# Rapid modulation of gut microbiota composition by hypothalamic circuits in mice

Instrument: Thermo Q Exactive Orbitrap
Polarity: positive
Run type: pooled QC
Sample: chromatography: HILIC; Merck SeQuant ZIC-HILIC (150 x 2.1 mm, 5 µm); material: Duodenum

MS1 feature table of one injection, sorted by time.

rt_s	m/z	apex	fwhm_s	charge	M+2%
89	260.1490	6.0e4	33	-	-
89	83.0664	5.8e4	29	-	-
92	119.0605	1.2e6	13	-	-
92	342.2381	1.2e6	16	1	-
92	149.0743	1.2e6	13	1	-
92	164.0817	1.0e6	19	-	-
92	80.0494	7.0e5	13	-	-
92	372.2925	6.8e5	10	-	-
92	344.2274	5.9e5	10	-	-
92	372.2486	5.3e5	19	-	-
92	344.2173	2.6e5	16	-	-
92	112.0757	2.5e5	13	-	-
92	215.1388	2.4e5	13	-	-
92	243.1701	2.0e5	20	-	-
92	115.0501	1.7e5	16	-	-
92	83.0812	1.4e5	23	-	-
92	204.1230	1.1e5	16	-	-
92	267.1716	6.4e4	105	-	-
92	89.0708	6.2e4	102	-	-
95	314.2069	9.6e5	13	-	-
95	328.2225	8.9e5	13	-	-
95	217.1182	5.2e5	20	-	-
95	401.2386	5.0e5	20	-	-
95	132.0655	4.9e5	13	-	-
95	362.1737	4.2e5	13	-	-
95	358.2330	4.2e5	23	-	-
95	325.2118	3.4e5	13	-	-
95	443.2861	3.3e5	13	-	-
95	171.0763	4.7e4	20	-	-
95	125.0759	3.0e4	95	-	-
98	385.2440	7.5e5	13	1	-
98	302.1706	4.4e5	10	-	-
98	152.1070	3.7e5	16	-	-
98	388.2537	3.3e5	16	-	-
98	377.2277	2.1e5	16	-	-
98	406.2329	2.0e5	13	-	-
98	250.1590	1.2e5	10	-	-
98	802.6769	1.0e5	13	-	-
102	340.0845	1.3e6	16	-	-
102	357.1110	9.4e5	13	-	-
